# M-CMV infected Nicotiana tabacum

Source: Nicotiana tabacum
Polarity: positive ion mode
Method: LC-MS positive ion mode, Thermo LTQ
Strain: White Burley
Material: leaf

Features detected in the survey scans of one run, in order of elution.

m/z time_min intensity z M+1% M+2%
945.8 5.12 1.4e4 1 92 -
614.8 5.12 1.4e4 - - -
666.4 5.12 1.3e4 - - -
513.4 5.12 1.2e4 - - -
914.8 5.12 1.1e4 - - -
606.7 5.12 1.1e4 - - -
440.6 5.12 5.8e4 - - -
441.5 5.12 5.0e4 - - -
436.3 5.12 4.8e4 - - -
750.9 5.12 4.3e4 - - -
506.3 5.12 3.6e4 - - -
511.5 5.12 3.2e4 - - -
315.3 5.12 2.9e4 - - -
403.4 5.12 1.3e4 - - -
696.4 5.12 1.3e4 - - -
844.9 5.13 3.7e4 - - -
866.9 5.13 3.1e4 1 53 -
453.4 5.13 3.0e4 1 36 -
446.3 5.13 2.6e4 - - -
149.1 5.13 2.5e4 - - -
714.7 5.13 2.3e4 - - -
866.0 5.13 2.1e4 - - -
738.3 5.13 1.7e4 - - -
461.5 5.13 1.4e4 - - -
552.5 5.13 1.3e4 - - -
788.4 5.13 1.3e4 - - -
744.8 5.13 1.2e4 - - -
759.4 5.14 5.1e4 1 62 -
751.9 5.14 4.2e4 1 68 -
799.7 5.14 3.6e4 1 72 -
794.4 5.14 3.0e4 1 65 -
372.4 5.14 2.6e4 - - -
502.4 5.14 2.6e4 - - -
253.3 5.14 2.3e4 - - -
850.1 5.14 2.2e4 - - -
414.5 5.14 1.9e4 - - -
882.8 5.14 1.8e4 - - -
746.6 5.14 1.5e4 - - -
577.6 5.14 1.4e4 - - -
488.5 5.14 1.2e4 - - -
582.0 5.14 1.1e4 - - -
269.2 5.15 5.9e4 1 30 -
330.4 5.15 4.7e4 - - -
668.1 5.15 3.7e4 - - -
306.2 5.15 3.6e4 - - -
239.3 5.15 3.1e4 - - -
656.7 5.15 2.1e4 - - -
489.5 5.15 1.5e4 - - -
781.5 5.15 1.3e4 - - -
741.4 5.15 1.2e4 - - -
464.4 5.15 4.5e4 - - -
966.1 5.15 2.0e4 - - -
965.0 5.15 1.8e4 - - -
122.3 5.15 1.7e4 - - -
691.6 5.15 1.7e4 - - -
686.7 5.15 1.6e4 - - -
884.4 5.15 1.6e4 - - -
417.5 5.15 1.5e4 - - -
870.1 5.15 1.4e4 - - -
256.3 5.15 1.3e4 - - -
463.7 5.15 1.2e4 - - -
713.2 5.16 5.7e4 - - -
257.2 5.16 3.2e4 - - -
966.6 5.16 1.5e4 - - -
442.5 5.16 1.3e4 - - -
956.2 5.16 1.2e4 - - -
712.5 5.17 2.9e4 - - -
703.4 5.17 1.6e4 1 43 -
547.4 5.17 1.5e4 - - -
705.6 5.17 1.2e4 - - -
788.9 5.17 1.1e4 - - -
595.7 5.17 1.1e4 - - -
651.6 5.17 2.0e4 - - -
780.6 5.17 2.0e4 - - -
728.9 5.17 1.5e4 - - -
766.6 5.17 1.5e4 - - -
491.6 5.17 1.4e4 - - -
852.7 5.17 1.2e4 - - -
905.1 5.17 1.1e4 1 76 -
275.3 5.18 2.9e4 - - -
228.2 5.18 1.8e4 - - -
480.8 5.18 1.5e4 - - -
802.7 5.18 1.4e4 - - -
605.7 5.18 1.4e4 - - -
694.5 5.18 1.3e4 - - -
481.5 5.18 1.2e4 - - -
790.9 5.18 1.2e4 - - -
246.2 5.18 1.2e4 - - -
514.4 5.18 1.1e4 - - -
703.6 5.18 1.1e4 - - -
773.8 5.19 3.9e4 1 56 -
409.4 5.19 3.8e4 - - -
699.5 5.19 3.3e4 1 65 -
413.4 5.19 2.2e4 - - -
553.6 5.19 2.2e4 - - -
721.8 5.19 1.8e4 - - -
589.5 5.19 1.8e4 - - -
243.2 5.19 1.7e4 - - -
731.1 5.19 1.7e4 - - -
401.5 5.19 1.6e4 - - -
405.3 5.19 1.5e4 - - -
722.8 5.19 1.4e4 - - -
760.5 5.19 1.4e4 - - -
515.5 5.19 1.3e4 - - -
804.8 5.19 1.2e4 - - -
623.6 5.19 1.2e4 - - -
732.6 5.19 1.1e4 - - -
851.7 5.19 1.1e4 - - -
777.9 5.19 1.1e4 - - -
738.7 5.19 1.1e4 - - -
469.6 5.20 4.8e4 - - -
294.3 5.20 4.7e4 - - -
159.1 5.20 3.0e4 - - -
767.7 5.20 2.5e4 - - -
229.2 5.20 2.0e4 - - -
465.3 5.20 1.6e4 - - -
845.1 5.20 1.3e4 - - -
296.2 5.20 1.2e4 - - -
453.4 5.20 1.2e4 - - -
238.2 5.20 1.1e4 - - -
368.5 5.20 5.2e4 - - -
249.3 5.20 4.4e4 - - -
310.3 5.20 4.3e4 - - -
489.5 5.20 2.9e4 - - -
529.6 5.20 2.0e4 1 52 -
233.3 5.20 1.7e4 - - -
283.4 5.20 1.5e4 - - -
792.2 5.20 1.5e4 - - -
908.9 5.20 1.5e4 - - -
663.7 5.20 1.2e4 - - -
823.0 5.20 1.1e4 - - -
157.2 5.20 1.1e4 - - -
265.3 5.21 3.6e4 - - -
370.3 5.21 3.1e4 - - -
635.7 5.21 2.1e4 - - -
260.3 5.21 1.8e4 - - -
266.3 5.21 1.8e4 - - -
858.8 5.21 1.2e4 - - -
990.0 5.21 1.2e4 - - -
264.3 5.21 1.1e4 - - -
317.3 5.22 5.4e4 - - -
578.8 5.22 1.6e4 - - -
740.5 5.22 1.4e4 1 69 -
720.7 5.22 1.2e4 - - -
986.9 5.22 1.1e4 - - -
731.7 5.22 1.1e4 - - -
354.4 5.22 4.4e4 - - -
980.0 5.22 4.2e4 - - -
352.3 5.22 3.8e4 - - -
457.3 5.22 3.6e4 - - -
374.3 5.22 3.0e4 - - -
407.5 5.22 2.5e4 - - -
308.4 5.22 1.8e4 - - -
623.3 5.22 1.5e4 - - -
609.7 5.22 1.5e4 - - -
550.6 5.22 1.2e4 - - -
745.2 5.22 1.2e4 - - -
386.3 5.22 1.1e4 - - -
485.6 5.22 1.1e4 - - -
645.3 5.24 3.7e4 - - -
882.6 5.24 3.1e4 - - -
728.2 5.24 2.5e4 - - -
881.6 5.24 2.5e4 - - -
854.1 5.24 2.3e4 - - -
765.4 5.24 2.0e4 - - -
795.1 5.24 1.9e4 - - -
621.3 5.24 1.7e4 - - -
561.3 5.24 1.6e4 - - -
862.9 5.24 1.6e4 - - -
932.8 5.24 1.4e4 - - -
953.9 5.24 1.4e4 - - -
891.6 5.24 1.1e4 - - -
292.4 5.24 1.1e4 - - -
379.0 5.24 5.4e4 - - -
682.8 5.24 3.7e4 - - -
397.1 5.24 3.5e4 1 34 -
375.4 5.24 3.2e4 - - -
681.7 5.24 1.9e4 - - -
977.9 5.24 1.4e4 - - -
605.9 5.24 1.3e4 - - -
577.6 5.24 1.2e4 - - -
408.4 5.24 1.2e4 - - -
668.5 5.25 4.9e4 - - -
330.3 5.25 3.9e4 - - -
362.4 5.25 2.1e4 - - -
684.4 5.25 1.9e4 - - -
342.4 5.25 1.4e4 - - -
914.6 5.25 1.3e4 - - -
177.1 5.25 1.1e4 - - -
629.6 5.26 2.6e4 1 49 -
908.1 5.26 2.1e4 - - -
478.3 5.26 5.5e4 1 40 -
729.5 5.26 4.9e4 - - -
483.4 5.26 4.0e4 1 32 -
234.2 5.26 3.8e4 - - -
724.1 5.26 3.0e4 - - -
769.6 5.26 2.6e4 - - -
932.0 5.26 2.2e4 - - -
781.1 5.26 2.0e4 - - -
381.4 5.26 1.7e4 - - -
